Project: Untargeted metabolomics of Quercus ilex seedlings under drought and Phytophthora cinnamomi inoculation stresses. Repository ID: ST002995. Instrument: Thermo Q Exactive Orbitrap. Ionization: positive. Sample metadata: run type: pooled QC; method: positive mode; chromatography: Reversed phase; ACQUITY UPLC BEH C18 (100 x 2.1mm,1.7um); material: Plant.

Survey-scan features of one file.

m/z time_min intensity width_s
316.2607 10.67 8.7e5 3
74.0963 10.68 7.8e6 68
325.2710 10.68 4.9e6 5
88.1119 10.68 3.8e6 67
545.4015 10.68 1.9e6 5
149.0178 10.68 9.9e5 19
457.3493 10.70 6.8e6 4
501.3753 10.70 3.3e6 5
408.3676 10.70 1.3e6 5
303.2313 10.70 1.2e6 5
589.4275 10.70 1.1e6 5
452.3936 10.70 1.0e6 5
505.2529 10.71 1.3e6 3
434.2184 10.72 5.4e6 3
382.2793 10.72 4.8e6 2
440.2354 10.72 4.4e6 2
327.3360 10.72 4.3e6 4
350.2532 10.72 3.9e6 4
247.2418 10.72 3.9e6 2
76.0640 10.72 3.8e6 3
382.2028 10.72 3.6e6 3
341.3525 10.72 3.6e6 4
70.5685 10.72 2.8e6 2
390.1978 10.72 2.3e6 2
325.3214 10.72 2.3e6 2
418.2022 10.72 2.1e6 2
582.4121 10.72 2.0e6 4
502.2052 10.72 1.8e6 3
313.3203 10.73 3.2e6 4
361.2346 10.73 1.6e6 3
356.2791 10.73 1.2e6 4
485.3595 10.75 2.5e6 4
369.2396 10.76 1.7e6 2
449.3380 10.76 1.3e6 2
313.2728 10.76 1.0e6 2
249.1845 10.80 1.0e6 3
466.5339 10.81 1.8e6 2
501.3752 10.81 1.8e6 3
369.2970 10.82 3.8e6 3
325.2709 10.82 3.5e6 3
308.2944 10.82 3.0e6 3
413.3231 10.82 2.8e6 3
457.3492 10.82 2.3e6 3
365.3021 10.84 1.3e6 4
483.3805 10.85 1.8e6 6
573.1460 10.85 1.4e6 3
568.1908 10.85 1.0e6 3
829.5061 10.86 1.1e6 5
296.2945 10.89 3.2e6 3
323.2552 10.89 2.3e6 3
305.2448 10.89 1.5e6 3
495.3801 10.90 2.2e6 3
116.9816 10.90 1.2e6 19
379.3177 10.92 7.9e6 2
116.9900 10.92 9.7e5 15
367.2814 10.93 2.2e6 4
116.9813 10.93 1.2e6 11
465.3696 10.94 1.1e6 6
335.2915 10.96 1.5e6 2
503.3699 10.96 1.4e6 5
349.2707 10.96 1.2e6 3
327.2202 10.97 4.1e6 3
437.3231 10.97 3.7e6 2
481.3492 10.97 3.0e6 2
350.3024 10.97 2.8e6 2
525.3754 10.97 1.7e6 2
284.2944 11.00 7.2e6 3
508.5808 11.00 1.4e6 4
353.2356 11.02 1.7e6 2
367.2150 11.02 1.6e6 2
463.3539 11.02 1.2e6 4
310.3100 11.04 6.4e6 3
429.2394 11.04 4.8e6 3
450.3571 11.04 2.6e6 2
425.3770 11.04 1.1e6 2
371.3150 11.05 2.4e6 2
813.5112 11.05 1.9e6 3
423.3614 11.05 1.2e6 6
409.2705 11.05 9.8e5 2
469.3642 11.05 9.2e5 4
533.2846 11.09 1.6e6 4
463.3538 11.10 1.2e6 4
481.2834 11.11 2.1e6 3
536.6122 11.11 1.5e6 4
679.5477 11.17 4.8e6 2
334.3075 11.26 1.1e6 4
457.2708 11.28 2.5e6 8
478.3885 11.28 1.1e6 7
419.3150 11.30 3.4e6 8
149.0065 11.30 1.5e6 26
116.9822 11.31 1.4e6 11
338.3413 11.32 7.6e6 3
149.0057 11.35 1.6e6 37
116.9821 11.35 8.9e5 3
455.3125 11.36 2.7e6 7
116.9815 11.48 1.4e6 26
603.5426 11.52 2.1e6 3
469.3282 11.55 9.1e6 4
447.3450 11.55 1.6e6 5
485.3023 11.55 9.9e5 5
